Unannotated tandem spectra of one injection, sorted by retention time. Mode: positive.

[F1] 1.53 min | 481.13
355.3194  100.0
462.3020  80.4
449.2603  58.2
463.2608  55.4
364.8376  42.9
406.3216  27.0
444.2429  22.1
422.2367  21.6
422.9564  21.4
363.0139  20.1

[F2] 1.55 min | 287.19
270.1227  100.0
186.1173  47.2
269.0625  32.3
230.0272  23.0
251.9810  20.2
259.0331  19.2
203.0873  19.1
227.1182  14.7
204.1234  12.9
229.1217  12.4

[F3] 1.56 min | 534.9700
467.2318  100.0
287.1569  29.9
478.1708  20.7
506.1526  17.8
271.1585  12.7
517.1973  12.5
498.3690  11.5
516.2623  8.1
418.9817  7.8
441.2607  5.7

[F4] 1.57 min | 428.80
312.7925  100.0
371.0917  97.4
390.3254  62.3
196.9010  49.9
310.6660  38.3
290.1655  37.3
370.3489  36.4
411.2790  34.4
368.9762  34.2
392.2411  25.0

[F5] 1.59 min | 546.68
430.7119  100.0
528.2744  64.7
502.2417  49.1
428.7375  42.2
519.5029  26.7
510.4566  24.0
488.5974  21.1
503.2963  19.0
529.2355  14.0
531.2845  13.6

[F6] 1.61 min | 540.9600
424.7737  100.0
522.2123  98.1
483.2786  86.9
523.3936  60.9
482.4902  49.2
484.2141  48.7
512.3350  40.8
481.3206  39.2
504.1062  33.6
496.4533  30.6

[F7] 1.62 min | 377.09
258.8719  100.0
341.1358  63.8
260.9193  44.1
359.2076  39.4
318.9222  36.5
256.8349  34.0
316.9736  27.1
309.3093  24.1
358.3695  20.8
339.1696  16.7

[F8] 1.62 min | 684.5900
652.4017  100.0
521.4073  87.4
634.5139  66.1
503.3791  28.1
626.2820  23.8
665.3715  17.3
597.3087  11.0
666.3853  9.0
647.3992  8.8
653.3400  5.9

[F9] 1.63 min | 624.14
587.1804  100.0
565.3528  76.6
507.0084  64.0
605.2878  60.7
508.4070  55.0
505.0114  44.2
606.2511  41.0
563.1954  40.4
566.2893  40.1
293.2398  32.9

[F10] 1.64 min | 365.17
203.0964  100.0
184.9943  70.7
306.7736  22.6
319.2090  18.6
305.1487  15.7
172.1703  15.3
251.0513  10.3
347.2791  9.7
336.2722  9.0
333.2026  7.3

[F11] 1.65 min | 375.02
256.9113  100.0
258.7293  78.9
317.0300  53.5
357.1072  22.6
339.0771  17.7
356.1564  15.6
254.8708  15.0
336.3578  13.3
217.1292  12.2
318.1333  6.5

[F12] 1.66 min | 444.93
362.2877  100.0
326.3606  93.8
426.1611  84.9
427.2230  81.9
386.4493  65.4
412.2253  59.9
401.1958  53.8
408.2110  53.0
325.2903  50.0
385.7261  49.8

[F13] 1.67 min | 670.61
612.1133  100.0
552.5016  65.9
554.0619  57.9
481.3084  42.1
634.3225  40.1
633.5839  32.2
554.7495  29.3
651.3189  29.0
613.1746  26.4
652.3176  25.8

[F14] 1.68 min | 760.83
480.4853  100.0
741.4694  65.6
498.4665  65.3
510.2886  61.4
672.5997  60.5
742.3684  57.3
717.5896  57.2
702.4240  52.5
504.3542  51.0
722.8783  48.6

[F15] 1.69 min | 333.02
301.2373  100.0
275.1376  56.7
276.0257  53.4
315.1843  43.8
289.0144  34.4
290.0867  22.1
297.0076  20.8
277.1553  14.9
239.0815  10.5
269.1047  10.2

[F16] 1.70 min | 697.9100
521.3651  100.0
579.0372  61.1
648.6028  60.4
679.3735  52.6
638.9254  49.9
579.9866  49.5
661.0023  46.7
666.4132  45.8
580.9482  39.0
659.0720  34.6

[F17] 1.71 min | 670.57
554.3915  100.0
612.3661  89.0
552.6082  58.8
652.2762  49.7
481.2677  46.2
634.2152  40.8
611.4431  37.6
610.3716  35.8
651.4767  34.7
551.9902  27.3

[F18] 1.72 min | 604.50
488.5365  100.0
568.1328  88.6
546.2929  84.5
333.3300  74.6
547.2568  54.2
486.5845  51.3
585.4731  43.6
586.3262  39.9
489.3145  23.4
312.1570  22.3

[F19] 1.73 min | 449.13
391.1933  100.0
431.2776  89.2
403.3576  35.5
392.2473  27.5
421.3025  24.6
417.2846  19.3
413.1535  15.6
377.2904  14.9
404.2965  14.0
420.3734  13.3

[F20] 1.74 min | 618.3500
560.3165  100.0
579.2778  95.0
581.3488  47.2
497.5584  36.1
582.3536  35.5
599.6650  24.5
580.2773  22.5
559.5211  19.9
502.1025  12.2
537.5212  11.4

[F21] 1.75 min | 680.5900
562.4550  100.0
560.2507  92.8
561.3305  89.8
622.2562  52.1
564.4237  50.7
662.3654  43.9
661.4953  34.6
644.2794  34.4
619.4470  30.2
643.3487  29.9

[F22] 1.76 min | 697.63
578.9374  100.0
580.9052  93.6
639.2935  90.9
661.2870  77.2
521.3185  60.9
679.4506  56.4
648.4575  50.7
640.2545  48.6
638.6345  44.7
678.3949  36.5

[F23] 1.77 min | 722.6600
606.6338  100.0
663.3087  69.7
604.5824  61.9
664.4423  60.7
703.4116  37.3
685.3901  36.3
704.4304  34.6
340.3929  33.0
661.3328  26.6
533.4539  22.5

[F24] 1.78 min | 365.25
203.0377  100.0
185.0956  71.9
306.9324  17.2
305.2126  15.1
333.2491  14.3
210.1729  13.1
251.1650  10.2
285.1241  9.8
347.1816  9.7
329.0730  8.7

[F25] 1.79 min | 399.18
362.2212  100.0
363.2066  19.6
341.2739  11.3

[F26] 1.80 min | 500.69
464.3644  100.0
482.2734  37.2
469.2380  22.9
457.2971  22.7
444.2373  19.9
483.3523  18.4
451.2785  18.3
443.0065  17.0
442.1964  11.8
384.0261  11.5

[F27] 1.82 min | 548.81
432.7317  100.0
430.8442  49.0
492.2155  28.0
490.4819  27.5
493.3149  16.5
512.1177  14.0
530.3107  13.0
513.1331  12.4
504.4789  8.9
462.5526  8.7

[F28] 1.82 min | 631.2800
595.3612  100.0
510.3383  90.0
512.4430  44.6
612.3264  38.2
562.4790  34.4
594.4854  33.7
599.3715  31.5
572.4661  31.3
613.3713  28.7
514.8781  24.0

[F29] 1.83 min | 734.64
706.3486  100.0
676.2640  44.7
659.3502  31.9
674.3367  27.3
656.2363  15.8
618.1833  11.0
707.4347  11.0
716.3485  9.8
677.3007  9.8
675.3237  9.0

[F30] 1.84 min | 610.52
578.4258  100.0
433.3404  58.0
560.3471  51.2
494.4418  12.3
574.3344  11.1
415.4571  10.2
478.3444  6.1
492.4244  5.7
552.7054  5.4
551.6592  5.4

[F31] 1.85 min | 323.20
250.0996  100.0
206.8288  37.5
305.1594  37.5
304.1826  36.7
251.1030  31.3
254.8679  25.4
285.0763  14.3
287.0101  13.0
178.0635  8.7
248.1226  5.4

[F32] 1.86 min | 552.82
494.5230  100.0
434.9508  48.2
437.0169  30.3
534.2810  25.8
434.3141  22.4
516.3197  20.6
509.1399  19.9
491.3949  14.9
535.4011  14.8
432.7261  12.7

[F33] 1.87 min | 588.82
501.2225  100.0
309.1163  74.8
545.2471  68.3
531.1055  66.4
475.3360  53.6
559.3457  43.4
461.2134  38.5
532.3329  37.8
530.2109  36.4
570.2684  34.7

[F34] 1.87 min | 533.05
504.3979  100.0
514.3595  94.1
496.3616  63.2
488.2630  36.6
474.2342  32.3
505.2694  31.9
489.4125  31.2
476.0969  26.6
503.6010  24.9
495.6889  23.4

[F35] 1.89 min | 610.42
578.3912  100.0
433.3013  44.6
560.3864  36.5
579.3773  32.7
434.3880  10.6
415.2970  10.6
494.3110  10.3
561.4126  10.3
574.2916  9.3
573.2966  9.0

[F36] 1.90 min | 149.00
133.0013  100.0
121.0320  70.9
80.8708  19.9
92.9949  16.5
131.1079  12.9
107.1044  3.8
105.0037  3.1

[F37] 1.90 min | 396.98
378.1591  100.0
338.9724  95.6
360.0500  65.7
361.0715  40.8
290.2464  33.7
379.2115  30.7
352.1909  27.4
368.0018  24.7
231.1057  19.9
381.2255  19.4

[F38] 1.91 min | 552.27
494.3267  100.0
493.2797  36.6
507.2736  35.0
534.2489  32.3
513.9459  31.0
434.7331  30.8
533.2683  30.3
495.3639  28.7
436.9213  26.1
491.2238  24.2

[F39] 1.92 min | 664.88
548.6691  100.0
546.4984  46.6
606.5455  43.1
628.2827  18.5
430.7067  17.1
604.3958  15.6
544.3253  14.8
432.7586  9.7
647.4309  8.8
646.4443  8.2

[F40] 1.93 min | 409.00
391.3369  100.0
373.1393  87.3
292.8562  80.2
349.2584  58.1
350.9877  56.3
390.1745  54.4
371.0931  42.5
380.2340  32.5
393.2764  32.4
347.1641  29.9

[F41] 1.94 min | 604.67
546.3951  100.0
586.1647  72.2
568.2523  65.5
486.7505  47.3
547.2100  43.9
544.4224  41.2
560.2771  32.6
548.3110  26.5
517.2920  25.5
561.4318  22.5

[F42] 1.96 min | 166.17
120.0586  100.0
100.0547  14.7
122.0991  13.3
144.1053  10.8
138.0589  10.4
149.1716  6.2
148.0778  5.8
121.1358  4.7
124.1251  4.3

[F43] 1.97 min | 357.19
217.0623  100.0
321.3125  95.3
319.2112  89.1
269.1304  60.3
339.3551  54.2
320.3144  38.7
287.0703  38.3
298.8396  29.3
296.8656  28.8
313.1983  27.7

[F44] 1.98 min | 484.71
453.2926  100.0
435.3403  69.0
426.9100  10.1
466.2429  9.5
368.7727  7.9
446.3543  7.1
366.7583  5.9
448.2116  5.6
452.3694  4.9
290.1853  3.9

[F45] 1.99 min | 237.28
219.1130  100.0
222.0245  62.9
207.1132  58.2
209.1297  48.7
166.0983  40.6
223.0157  33.5
80.9025  27.7
220.1940  25.7
205.0897  18.8
201.1066  11.4

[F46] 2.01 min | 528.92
410.6810  100.0
510.3161  86.1
295.1512  81.4
485.3255  71.5
412.8268  69.6
497.3125  64.1
511.3807  63.7
471.1093  63.3
492.2127  59.8
470.3716  55.8

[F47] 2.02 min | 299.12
269.9801  100.0
270.9686  53.6
211.1066  23.2
186.1573  22.6
252.9631  13.2
262.8953  11.9
158.1996  11.8
281.1057  10.4
225.1387  8.7
262.0608  8.5

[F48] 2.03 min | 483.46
451.3667  100.0
433.3438  71.4
452.3793  32.6
434.3662  22.3
366.9204  4.4
446.4389  3.5

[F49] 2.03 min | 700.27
641.2666  100.0
663.2590  77.1
642.3268  53.6
419.3627  53.0
681.4005  50.0
650.5574  44.2
668.3804  40.9
582.9785  33.6
437.4866  33.3
682.3635  27.5

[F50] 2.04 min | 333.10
301.2668  100.0
276.0369  43.5
315.1982  40.4
277.1076  36.2
288.9826  34.6
240.2071  24.8
274.9775  22.0
297.0764  15.7
269.0547  15.0
289.9802  13.8

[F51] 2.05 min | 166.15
119.9492  100.0
122.0290  20.1
138.1497  17.7
148.9820  10.5
147.9418  9.7
123.9862  5.6
94.1024  3.2

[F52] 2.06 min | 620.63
560.3071  100.0
562.1737  92.0
584.1555  60.3
602.3672  49.6
502.2144  40.6
582.2771  40.0
503.3349  18.8
563.2571  18.6
590.5511  14.3
589.5410  14.1

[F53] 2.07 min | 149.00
121.0022  100.0
132.9687  77.1
131.0620  28.5
92.9135  13.8
106.9662  11.2
105.0203  9.7
91.0054  9.5
120.0039  6.7

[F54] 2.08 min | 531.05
503.3621  100.0
494.2091  34.6
512.1510  34.3
412.6520  27.6
414.9777  26.9
473.0982  26.4
513.2422  21.7
486.3170  17.8
495.3083  16.9
471.2053  14.6

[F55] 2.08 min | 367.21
308.8923  100.0
349.0988  42.0
306.8616  25.4
331.1763  14.4
322.8912  10.7
250.9276  8.1
335.1555  7.9
337.1224  7.4
352.3038  6.7
248.9203  6.5

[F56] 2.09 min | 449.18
391.2209  100.0
431.2766  91.6
403.2404  41.2
392.2608  26.3
421.3913  22.4
417.2512  15.1
413.1971  14.2
377.3399  13.6
420.3661  11.9
404.2973  11.4

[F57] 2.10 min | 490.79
472.3163  100.0
415.3440  28.5
374.8290  26.4
454.2452  19.9
434.2048  15.1
372.7844  13.8
256.8554  13.5
432.1932  9.1
433.1923  8.3
439.4303  5.1

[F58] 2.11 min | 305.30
288.1700  100.0
246.9312  71.0
287.0294  64.2
260.0308  63.4
244.9146  63.0
269.0772  61.6
277.2379  45.7
189.0324  41.7
241.1987  41.5
230.9230  39.9

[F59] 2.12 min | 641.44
583.3033  100.0
514.4484  82.1
605.3557  75.0
286.9632  63.5
604.3845  62.7
623.3348  62.2
524.8928  59.7
603.3569  46.4
622.4332  41.3
461.2263  35.8

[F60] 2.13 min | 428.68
370.6803  100.0
312.7467  94.7
371.4181  44.9
196.8766  38.9
390.4401  37.1
411.1797  36.5
368.9356  31.4
290.1880  27.7
341.1230  25.4
401.2580  22.1

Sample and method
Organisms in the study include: Pseudoalteromonas sp OT59, Penicillium citrinum
Acquired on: LTQ FT
Study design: Co-culture of the marine bacterium Pseudoalteromonas sp. OT59 with the fungus Penicillium citrinum, compared with each monoculture. MS/MS molecular networking is used to find metabolite classes such as alteramides, citrinin and citrinadins.
Title: Interaction between Pseudoalteromonas sp OT59 and Penicillium citrinum
MassIVE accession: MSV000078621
